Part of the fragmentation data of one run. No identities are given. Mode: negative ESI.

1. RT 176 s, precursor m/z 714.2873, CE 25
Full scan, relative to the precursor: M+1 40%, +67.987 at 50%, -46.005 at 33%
MZ <- c(75.0398, 102.9469, 110.9342, 144.8916, 146.9364, 190.9257, 342.0026, 564.2755, 608.2634, 654.2612)
ab <- c(161, 394, 151, 145, 999, 484, 249, 260, 588, 310)

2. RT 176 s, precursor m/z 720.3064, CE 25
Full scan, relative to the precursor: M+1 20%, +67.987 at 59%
MZ <- c(112.9838, 197.1167, 286.8988, 508.3377)
ab <- c(999, 60, 49, 107)

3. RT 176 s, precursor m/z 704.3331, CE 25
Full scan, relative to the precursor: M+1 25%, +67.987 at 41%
MZ <- c(112.9838, 180.9712)
ab <- c(999, 89)

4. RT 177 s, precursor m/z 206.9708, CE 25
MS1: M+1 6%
MZ <- c(118.9913, 161.0436, 162.9810, 206.9710)
ab <- c(150, 92, 999, 503)

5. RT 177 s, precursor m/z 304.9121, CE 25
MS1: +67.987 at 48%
MZ <- c(146.9594, 174.9543)
ab <- c(171, 999)

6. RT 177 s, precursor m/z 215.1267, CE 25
MZ <- c(214.9594, 215.0079, 215.0468, 215.0572, 215.1260)
ab <- c(6, 999, 6, 8, 6)

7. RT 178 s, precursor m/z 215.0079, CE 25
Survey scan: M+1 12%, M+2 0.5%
MZ <- c(215.0079, 215.0470, 215.0570, 215.1268)
ab <- c(999, 5, 8, 7)

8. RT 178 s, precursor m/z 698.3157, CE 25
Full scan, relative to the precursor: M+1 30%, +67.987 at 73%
MZ <- c(146.9592, 174.9542)
ab <- c(255, 999)

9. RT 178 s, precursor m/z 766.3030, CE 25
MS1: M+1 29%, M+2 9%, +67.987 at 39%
MZ <- c(146.9593, 174.9542, 242.9412)
ab <- c(79, 999, 89)

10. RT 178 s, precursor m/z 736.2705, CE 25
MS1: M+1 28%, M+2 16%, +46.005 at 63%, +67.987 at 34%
MZ <- c(112.9838, 232.0422, 312.7994, 329.2044, 564.2742, 608.2625, 638.3484)
ab <- c(999, 104, 68, 71, 80, 198, 90)

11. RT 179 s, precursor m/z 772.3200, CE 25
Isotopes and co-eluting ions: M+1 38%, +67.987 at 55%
MZ <- c(112.9838, 180.9713, 248.8980, 248.9582)
ab <- c(999, 103, 90, 49)

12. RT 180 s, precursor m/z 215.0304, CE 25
MZ <- c(214.9691, 215.0079, 215.0469, 215.0571, 215.1269)
ab <- c(5, 999, 6, 9, 7)

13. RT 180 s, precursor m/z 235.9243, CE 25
MZ <- c(86.1552, 87.9236, 103.9184, 123.9445, 124.0056, 144.0900, 146.9370, 168.0258, 190.9267, 229.8327)
ab <- c(45, 86, 349, 69, 394, 45, 104, 999, 73, 53)

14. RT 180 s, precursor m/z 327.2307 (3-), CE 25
MZ <- c(102.9471, 146.9368, 174.9545, 190.9266, 229.1945, 229.9125, 255.2287, 283.2412, 301.5334, 849.5607)
ab <- c(217, 879, 191, 999, 128, 82, 83, 719, 80, 82)

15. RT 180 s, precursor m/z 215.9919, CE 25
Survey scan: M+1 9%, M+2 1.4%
MZ <- c(144.0072, 215.9913)
ab <- c(22, 999)

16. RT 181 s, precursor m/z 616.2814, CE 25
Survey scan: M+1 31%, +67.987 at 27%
MZ <- c(196.0367, 283.2623, 480.3066, 548.2870)
ab <- c(71, 551, 999, 228)

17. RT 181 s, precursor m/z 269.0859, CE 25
MZ <- c(89.0227, 110.9359, 200.9519)
ab <- c(999, 43, 82)

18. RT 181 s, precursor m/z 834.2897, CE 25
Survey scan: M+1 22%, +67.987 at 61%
MZ <- c(144.8904, 174.9543, 242.9414, 327.7168, 537.9573, 572.9164)
ab <- c(81, 999, 340, 88, 88, 78)

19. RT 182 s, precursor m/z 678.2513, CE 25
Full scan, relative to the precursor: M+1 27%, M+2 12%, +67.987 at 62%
MZ <- c(174.9533, 236.9438, 279.9864, 297.9988, 304.9333, 325.9947, 365.9828, 413.2193, 564.2583, 632.2445)
ab <- c(48, 60, 56, 128, 97, 253, 55, 176, 999, 140)

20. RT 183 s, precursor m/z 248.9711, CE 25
MZ <- c(112.9838, 180.9101, 248.9714)
ab <- c(526, 348, 999)

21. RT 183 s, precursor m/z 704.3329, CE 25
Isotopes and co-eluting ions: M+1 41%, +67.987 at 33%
MZ <- c(112.9838, 180.9718)
ab <- c(999, 102)

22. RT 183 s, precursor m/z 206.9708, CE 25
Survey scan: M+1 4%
MZ <- c(118.9913, 161.0437, 162.9809, 206.9709)
ab <- c(151, 100, 999, 462)

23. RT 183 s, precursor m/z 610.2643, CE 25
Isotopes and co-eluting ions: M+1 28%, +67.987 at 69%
MZ <- c(164.9260, 196.0360, 223.9631, 279.9893, 297.9984, 403.1895, 447.1791, 518.2539, 564.2582)
ab <- c(52, 116, 55, 127, 373, 72, 71, 90, 999)

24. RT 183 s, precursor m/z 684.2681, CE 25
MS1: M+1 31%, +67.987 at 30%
MZ <- c(112.9838, 196.0368, 283.2622, 371.9430, 480.3066, 548.2889, 616.2665, 624.3083)
ab <- c(116, 50, 412, 66, 999, 202, 44, 48)

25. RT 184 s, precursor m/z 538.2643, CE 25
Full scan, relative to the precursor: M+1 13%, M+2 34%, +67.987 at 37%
MZ <- c(162.1328, 174.0656, 174.9531, 196.0362, 227.0868, 283.2620, 480.3065, 538.2632)
ab <- c(58, 46, 57, 125, 167, 937, 999, 492)

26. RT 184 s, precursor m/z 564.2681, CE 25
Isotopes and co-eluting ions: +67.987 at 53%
MZ <- c(78.9571, 196.0363, 223.9622, 279.9881, 283.2629, 297.9983, 403.1895, 428.2667, 480.3074, 518.2504)
ab <- c(180, 999, 172, 321, 407, 225, 473, 200, 312, 235)

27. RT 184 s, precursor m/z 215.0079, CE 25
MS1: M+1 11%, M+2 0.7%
MZ <- c(214.9583, 215.0079, 215.0558, 215.1272)
ab <- c(8, 999, 7, 6)

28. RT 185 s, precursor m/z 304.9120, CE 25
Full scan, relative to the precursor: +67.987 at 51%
MZ <- c(146.9594, 174.9542)
ab <- c(159, 999)

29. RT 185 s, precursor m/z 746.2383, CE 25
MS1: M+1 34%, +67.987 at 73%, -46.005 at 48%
MZ <- c(174.9543, 236.9470, 297.9985, 304.9337, 325.9927, 372.9209, 413.2187, 564.2588, 632.2462, 678.2396)
ab <- c(231, 240, 143, 460, 366, 365, 392, 999, 493, 157)

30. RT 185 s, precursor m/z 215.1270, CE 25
MZ <- c(214.9586, 215.0078, 215.1262)
ab <- c(8, 999, 8)

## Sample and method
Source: Mus musculus
Instrument: Thermo Q Exactive Plus Orbitrap
Study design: Hepatic lipidomics in mice tests how overexpressed LBP (LBP knock-in) changes liver lipid composition on normal or 16-week high-fat diet. A second set compares wild-type mice after 24 h fasting with and without 3 h N-acetylcysteine treatment.
Sample: method: negative mode, reversed phase C18; time: 16 weeks; treatment: high-fat diet; material: liver; genotype: LBP overexpression knock-in (LBP KI/KI)
Data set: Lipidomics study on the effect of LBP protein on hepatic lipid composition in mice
